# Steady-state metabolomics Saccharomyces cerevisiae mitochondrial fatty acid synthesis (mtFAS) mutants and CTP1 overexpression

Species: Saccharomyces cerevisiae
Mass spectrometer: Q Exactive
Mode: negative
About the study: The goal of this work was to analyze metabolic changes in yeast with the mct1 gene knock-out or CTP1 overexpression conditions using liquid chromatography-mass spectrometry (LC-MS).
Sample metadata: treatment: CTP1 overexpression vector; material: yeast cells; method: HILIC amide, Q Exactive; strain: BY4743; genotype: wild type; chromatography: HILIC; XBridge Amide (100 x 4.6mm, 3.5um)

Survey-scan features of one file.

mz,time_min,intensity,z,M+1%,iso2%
355.136,8.14,4.8e6,-,-,-
392.066,8.14,8.3e6,-,-,-
116.074,8.15,5.8e6,1,10,-
121.030,8.17,3.8e6,-,-,-
282.065,8.18,1.5e7,1,11,-
232.119,8.18,1.4e7,1,14,-
312.055,8.18,1.3e7,1,15,-
226.109,8.18,1.2e7,1,12,-
392.066,8.18,1.2e7,1,21,-
274.130,8.18,1.1e7,-,-,-
171.041,8.18,9.9e6,1,10,-
190.055,8.18,7.8e6,-,-,-
278.981,8.18,6.9e6,-,-,-
83.025,8.18,6.8e6,-,-,-
305.045,8.18,6.1e6,-,-,-
135.030,8.18,5.9e6,-,-,-
233.078,8.18,5.2e6,-,-,-
248.078,8.18,5.1e6,-,-,-
339.069,8.18,3.8e6,-,-,-
186.078,8.18,3.5e6,-,-,-
305.081,8.18,3.4e6,-,-,-
355.136,8.18,3.0e6,-,-,-
110.098,8.18,3.0e6,-,-,-
242.960,8.18,3.0e6,-,-,-
296.135,8.18,8.8e6,1,17,-
399.100,8.19,1.3e7,1,14,-
638.200,8.19,7.5e6,1,32,-
480.190,8.19,7.4e6,1,22,-
429.199,8.19,5.6e6,1,19,-
365.135,8.19,5.2e6,-,-,-
642.206,8.19,4.5e6,1,40,-
195.051,8.19,3.6e6,-,-,-
188.093,8.19,3.6e6,-,-,-
160.052,8.19,3.4e6,-,-,-
641.208,8.19,3.4e6,-,-,-
435.199,8.19,3.1e6,-,-,-
124.008,8.20,3.7e6,-,-,-
136.052,8.21,4.0e6,-,-,-
91.030,8.22,7.4e6,-,-,-
130.041,8.23,8.0e6,-,-,-
148.052,8.23,6.1e6,-,-,-
118.041,8.23,5.8e6,-,-,-
92.026,8.23,3.5e6,-,-,-
129.050,8.23,3.9e6,-,-,-
158.083,8.25,1.2e7,1,8,7
278.124,8.26,1.1e7,-,-,-
353.102,8.26,6.6e6,-,-,-
222.077,8.26,4.9e6,1,13,-
83.014,8.26,4.0e6,-,-,-
141.020,8.26,3.4e6,-,-,-
131.035,8.27,1.5e7,-,-,-
111.020,8.27,3.9e6,-,-,-
179.063,8.27,3.4e6,-,-,-
232.065,8.28,8.7e6,-,-,-
262.039,8.28,8.6e6,-,-,-
311.100,8.28,7.9e6,1,16,-
83.025,8.28,7.5e6,-,-,-
278.981,8.28,7.4e6,-,-,-
130.083,8.28,6.0e6,-,-,-
250.076,8.28,5.5e6,-,-,-
244.065,8.28,4.6e6,-,-,-
260.078,8.28,4.3e6,-,-,-
292.086,8.28,4.1e6,1,24,-
274.105,8.28,3.4e6,-,-,-
131.047,8.28,3.2e6,-,-,-
264.055,8.28,3.2e6,-,-,-
267.146,8.28,3.1e6,-,-,-
131.096,8.28,3.0e6,-,-,-
129.050,8.30,9.3e6,-,-,-
173.039,8.30,7.9e6,-,-,-
89.028,8.30,1.0e7,-,-,-
141.020,8.30,3.6e6,-,-,-
181.072,8.32,1.3e7,-,-,-
83.014,8.32,5.8e6,-,-,-
141.020,8.32,3.9e6,-,-,-
283.105,8.32,3.6e6,-,-,-
107.037,8.33,1.4e7,-,-,-
121.052,8.33,9.3e6,-,-,-
133.053,8.33,3.2e6,-,-,-
175.025,8.34,1.2e7,-,-,-
103.004,8.34,7.8e6,-,-,-
191.020,8.34,6.9e6,-,-,-
145.015,8.34,6.8e6,-,-,-
83.014,8.34,6.7e6,-,-,-
163.025,8.34,6.3e6,-,-,-
141.020,8.34,5.7e6,-,-,-
223.046,8.34,5.7e6,-,-,-
165.041,8.34,5.4e6,-,-,-
133.015,8.34,4.7e6,-,-,-
235.046,8.34,3.8e6,-,-,-
237.062,8.34,3.8e6,-,-,-
173.009,8.34,3.7e6,-,-,-
253.057,8.34,3.3e6,-,-,-
107.037,8.35,1.1e7,-,-,-
401.076,8.35,4.6e6,-,-,-
294.065,8.36,3.6e6,-,-,-
117.929,8.36,3.6e6,-,-,-
253.131,8.36,1.5e7,-,-,-
333.131,8.36,1.5e7,-,-,-
366.109,8.36,1.5e7,-,-,-
211.002,8.36,6.5e6,-,-,-
381.131,8.36,6.4e6,1,15,-
301.104,8.36,6.0e6,1,13,-
322.114,8.36,5.8e6,-,-,-
393.188,8.36,4.6e6,1,23,-
278.981,8.36,4.4e6,-,-,-
230.115,8.36,4.2e6,-,-,-
291.102,8.36,4.0e6,-,-,-
163.099,8.36,3.3e6,-,-,-
193.036,8.38,1.1e7,-,-,-
83.014,8.38,8.1e6,-,-,-
142.051,8.38,3.2e6,-,-,-
366.109,8.38,1.5e7,-,-,-
203.083,8.38,8.1e6,-,-,-
175.073,8.38,7.6e6,-,-,-
326.125,8.38,7.3e6,1,14,-
236.093,8.38,7.0e6,1,17,-
131.047,8.38,6.1e6,-,-,-
232.083,8.38,5.1e6,-,-,-
278.981,8.38,4.7e6,-,-,-
207.089,8.38,4.4e6,-,-,-
179.035,8.38,4.3e6,-,-,-
179.063,8.38,3.7e6,-,-,-
223.046,8.40,4.5e6,-,-,-
89.028,8.41,1.4e7,-,-,-
107.037,8.41,8.3e6,-,-,-
355.088,8.42,3.7e6,-,-,-
324.076,8.43,6.3e6,-,-,-
163.025,8.43,3.6e6,-,-,-
83.014,8.44,7.8e6,-,-,-
103.004,8.46,8.0e6,-,-,-
294.098,8.46,7.8e6,-,-,-
223.046,8.46,7.5e6,-,-,-
141.020,8.46,5.9e6,-,-,-
173.009,8.46,4.9e6,-,-,-
127.004,8.46,4.9e6,-,-,-
355.088,8.46,4.8e6,-,-,-
237.062,8.46,4.5e6,-,-,-
235.046,8.46,4.1e6,-,-,-
133.015,8.46,3.7e6,-,-,-
353.073,8.46,3.5e6,-,-,-
282.098,8.46,3.3e6,-,-,-
149.046,8.46,1.4e7,-,-,-
83.014,8.46,9.0e6,-,-,-
191.020,8.46,7.0e6,-,-,-
253.057,8.46,3.7e6,-,-,-
163.025,8.48,5.5e6,-,-,-
222.077,8.48,4.2e6,-,-,-
163.040,8.49,3.4e6,-,-,-
276.109,8.49,8.7e6,-,-,-
107.037,8.49,7.4e6,-,-,-
353.073,8.49,6.0e6,-,-,-
196.055,8.49,4.1e6,-,-,-
234.062,8.49,4.0e6,-,-,-
198.041,8.49,3.3e6,-,-,-
179.063,8.50,4.4e6,-,-,-
107.037,8.51,8.3e6,-,-,-
366.109,8.51,1.1e7,-,-,-
223.046,8.51,1.1e7,-,-,-
103.004,8.51,9.3e6,-,-,-
115.004,8.51,8.8e6,-,-,-
141.020,8.51,8.1e6,-,-,-
145.014,8.51,7.5e6,-,-,-
253.057,8.51,7.3e6,-,-,-
355.088,8.51,7.0e6,-,-,-
111.009,8.51,7.0e6,-,-,-
165.041,8.51,6.5e6,-,-,-
191.020,8.51,6.2e6,-,-,-
157.015,8.51,5.7e6,-,-,-
237.062,8.51,5.6e6,-,-,-
235.046,8.51,5.2e6,-,-,-
173.009,8.51,5.1e6,-,-,-
163.025,8.51,5.0e6,-,-,-
230.052,8.51,4.2e6,-,-,-
249.062,8.51,3.9e6,-,-,-
191.057,8.51,3.8e6,-,-,-
126.020,8.51,3.7e6,-,-,-
171.030,8.51,3.6e6,-,-,-
251.041,8.51,3.2e6,-,-,-
335.062,8.51,3.0e6,-,-,-
135.030,8.51,4.7e6,-,-,-
133.015,8.51,4.4e6,-,-,-
216.051,8.51,3.4e6,-,-,-
107.037,8.53,6.2e6,-,-,-
223.046,8.54,1.4e7,-,-,-
125.025,8.54,1.3e7,-,-,-
117.020,8.54,1.1e7,-,-,-
83.014,8.54,9.8e6,1,7,-
191.020,8.54,9.2e6,-,-,-
237.062,8.54,9.1e6,-,-,-
355.088,8.54,9.1e6,-,-,-
253.057,8.54,8.3e6,-,-,-
127.004,8.54,7.5e6,-,-,-
165.041,8.54,7.5e6,-,-,-
353.073,8.54,7.3e6,-,-,-
235.046,8.54,7.1e6,-,-,-
111.009,8.54,6.8e6,-,-,-
357.104,8.54,4.8e6,-,-,-
251.041,8.54,4.1e6,-,-,-
234.062,8.54,3.8e6,-,-,-
205.036,8.54,3.7e6,-,-,-
111.020,8.54,3.7e6,-,-,-
189.041,8.54,3.6e6,-,-,-
217.036,8.54,3.5e6,-,-,-
232.046,8.54,3.5e6,-,-,-
267.072,8.54,3.4e6,-,-,-
221.030,8.54,3.3e6,-,-,-
142.999,8.54,3.0e6,-,-,-
180.060,8.54,9.7e6,-,-,-
90.028,8.54,6.8e6,-,-,-
115.040,8.54,6.1e6,-,-,-
72.017,8.54,5.1e6,-,-,-
222.062,8.54,4.9e6,-,-,-
245.043,8.55,3.9e6,-,-,-
202.084,8.55,3.4e6,-,-,-
157.015,8.56,6.1e6,-,-,-
103.004,8.56,1.4e7,-,-,-
98.025,8.56,9.9e6,-,-,-
147.030,8.56,7.4e6,-,-,-
135.030,8.56,7.3e6,-,-,-
163.025,8.56,6.9e6,-,-,-
105.020,8.56,6.9e6,-,-,-
133.015,8.56,6.0e6,-,-,-
218.067,8.56,3.6e6,-,-,-
216.036,8.56,3.5e6,-,-,-
161.009,8.56,3.0e6,-,-,-
107.037,8.59,8.4e6,-,-,-
97.030,8.59,7.9e6,-,-,-
355.088,8.59,8.0e6,-,-,-
353.073,8.59,6.1e6,-,-,-
253.057,8.59,5.9e6,-,-,-
235.046,8.59,5.5e6,-,-,-
401.076,8.59,5.1e6,-,-,-
337.078,8.59,5.0e6,-,-,-
216.051,8.59,4.2e6,-,-,-
415.184,8.59,4.2e6,-,-,-
234.062,8.59,4.1e6,-,-,-
371.083,8.59,3.8e6,-,-,-
110.025,8.59,3.8e6,-,-,-
335.062,8.59,3.6e6,-,-,-
139.004,8.59,3.5e6,-,-,-
267.072,8.59,3.4e6,-,-,-
232.046,8.59,3.4e6,-,-,-
198.041,8.59,3.2e6,-,-,-
369.068,8.59,3.2e6,-,-,-
251.041,8.59,3.2e6,-,-,-
223.046,8.60,1.3e7,-,-,-
131.047,8.60,3.4e6,-,-,-
487.000,8.60,3.3e6,-,-,-
89.027,8.61,1.4e7,-,-,-
141.020,8.62,1.1e7,-,-,-
165.041,8.62,7.5e6,-,-,-
135.030,8.62,7.2e6,-,-,-
207.051,8.62,7.0e6,-,-,-
196.055,8.62,5.4e6,-,-,-
127.040,8.62,3.1e6,-,-,-
156.067,8.63,1.1e7,-,-,-
161.057,8.63,4.8e6,-,-,-
144.039,8.63,3.9e6,-,-,-
75.009,8.63,1.3e7,-,-,-
114.028,8.63,8.2e6,-,-,-
126.020,8.63,4.0e6,-,-,-
156.031,8.63,3.2e6,-,-,-
140.036,8.63,3.1e6,-,-,-
111.009,8.64,6.9e6,-,-,-
83.014,8.64,1.0e7,-,-,-
237.062,8.64,9.3e6,-,-,-
357.104,8.64,6.3e6,-,-,-
173.009,8.64,6.0e6,-,-,-
254.067,8.64,4.6e6,-,-,-
225.062,8.64,3.9e6,-,-,-
219.051,8.64,3.5e6,-,-,-
217.036,8.64,3.4e6,-,-,-
107.037,8.65,7.0e6,-,-,-
278.981,8.65,6.6e6,-,-,-
424.032,8.65,5.4e6,-,-,-
259.130,8.65,4.6e6,-,-,-
114.028,8.66,7.7e6,-,-,-
107.037,8.66,9.8e6,-,-,-
83.014,8.67,9.8e6,-,-,-
205.036,8.67,3.9e6,-,-,-
279.128,8.68,9.7e6,-,-,-
218.104,8.68,9.3e6,-,-,-
127.004,8.68,7.4e6,-,-,-
260.114,8.68,6.4e6,-,-,-
96.961,8.68,4.7e6,-,-,-
241.012,8.68,3.1e6,-,-,-
255.055,8.69,3.9e6,-,-,-
253.093,8.69,3.6e6,-,-,-
230.104,8.69,1.3e7,-,-,-
212.093,8.69,5.1e6,-,-,-
270.146,8.69,4.8e6,-,-,-
99.046,8.69,3.3e6,-,-,-
103.004,8.70,1.1e7,-,-,-
191.020,8.70,7.5e6,-,-,-
163.025,8.70,6.3e6,-,-,-
133.015,8.70,5.0e6,-,-,-
161.009,8.70,3.1e6,-,-,-
189.096,8.71,9.8e6,-,-,-
188.100,8.71,4.8e6,-,-,-
232.046,8.71,4.1e6,-,-,-
89.028,8.72,1.1e7,-,-,-
101.027,8.72,7.7e6,-,-,-
102.028,8.72,5.9e6,-,-,-
294.083,8.72,3.7e6,-,-,-
141.020,8.72,6.7e6,-,-,-
127.004,8.72,5.6e6,-,-,-
232.083,8.72,3.1e6,-,-,-
466.174,8.73,6.3e6,-,-,-
83.025,8.73,6.2e6,-,-,-
109.041,8.74,6.2e6,-,-,-
232.094,8.75,9.7e6,-,-,-
131.047,8.75,9.5e6,-,-,-
189.088,8.75,4.5e6,-,-,-
366.109,8.75,1.3e7,-,-,-
426.108,8.75,1.0e7,1,19,-
424.146,8.75,9.6e6,1,21,-
278.981,8.75,6.6e6,-,-,-
133.051,8.75,3.4e6,-,-,-
351.141,8.75,3.3e6,-,-,-
107.037,8.76,5.1e6,-,-,-
83.025,8.76,7.2e6,-,-,-
101.027,8.78,4.6e6,-,-,-
131.047,8.78,1.2e7,-,-,-
238.093,8.78,5.9e6,-,-,-
83.025,8.78,5.9e6,-,-,-
113.036,8.78,5.8e6,-,-,-
278.981,8.78,4.4e6,-,-,-
246.110,8.78,4.4e6,-,-,-
103.004,8.78,3.7e6,-,-,-
114.020,8.78,3.2e6,-,-,-
191.020,8.78,3.2e6,-,-,-
141.020,8.79,3.6e6,-,-,-
466.174,8.81,3.7e6,-,-,-
107.037,8.83,1.3e7,1,6,-
109.041,8.83,1.1e7,-,-,-
91.030,8.83,9.4e6,1,8,-
83.025,8.83,8.4e6,-,-,-
122.036,8.83,5.9e6,-,-,-
163.063,8.83,5.3e6,-,-,-
173.047,8.83,3.3e6,-,-,-
71.016,8.85,4.7e6,-,-,-
131.047,8.86,1.4e7,-,-,-
162.049,8.86,8.6e6,-,-,-
195.051,8.86,7.5e6,-,-,-
193.036,8.86,5.9e6,-,-,-
111.020,8.86,4.7e6,-,-,-
141.020,8.86,3.5e6,-,-,-
174.052,8.86,3.2e6,-,-,-
291.092,8.87,3.2e6,-,-,-
278.981,8.88,5.5e6,-,-,-
339.097,8.88,4.6e6,-,-,-
379.173,8.88,4.5e6,-,-,-
200.057,8.90,1.4e7,-,-,-
91.030,8.90,9.8e6,-,-,-
83.025,8.90,7.8e6,-,-,-
134.895,8.90,3.3e6,-,-,-
91.030,8.91,9.1e6,-,-,-
133.053,8.91,3.3e6,-,-,-
217.030,8.95,6.1e6,-,-,-
131.047,8.95,3.3e6,-,-,-
133.053,8.96,4.0e6,-,-,-
89.015,8.97,3.7e6,-,-,-
172.063,8.97,3.2e6,-,-,-
109.041,8.98,1.2e7,-,-,-
160.052,8.98,4.1e6,-,-,-
278.981,8.99,4.2e6,-,-,-
134.895,8.99,3.6e6,-,-,-
278.124,9.00,1.1e7,1,13,-
188.093,9.00,1.1e7,-,-,-
202.109,9.00,8.8e6,-,-,-
292.140,9.00,8.6e6,-,-,-
367.105,9.00,5.3e6,1,18,-
352.064,9.00,4.5e6,1,13,-
71.016,9.00,3.6e6,-,-,-
193.036,9.00,3.2e6,-,-,-
291.092,9.00,3.0e6,-,-,-
91.030,9.02,1.1e7,-,-,-
83.025,9.02,9.1e6,-,-,-
133.053,9.02,3.2e6,-,-,-
71.016,9.03,3.3e6,-,-,-
278.981,9.03,4.4e6,-,-,-
134.895,9.03,3.4e6,-,-,-
367.105,9.07,5.4e6,-,-,-
278.981,9.07,3.2e6,-,-,-
83.014,9.07,3.9e6,-,-,-
91.030,9.08,1.1e7,-,-,-
145.052,9.08,1.0e7,-,-,-
133.053,9.08,3.7e6,-,-,-
215.033,9.10,1.2e7,-,-,-
278.124,9.10,6.5e6,1,12,-
292.140,9.10,6.3e6,-,-,-
134.895,9.10,5.9e6,-,-,-
217.030,9.10,4.2e6,-,-,-
83.025,9.12,8.3e6,-,-,-
107.045,9.12,5.0e6,-,-,-
91.030,9.12,1.3e7,-,-,-
148.052,9.12,8.1e6,-,-,-
134.036,9.12,7.5e6,-,-,-
124.052,9.12,6.0e6,1,7,-
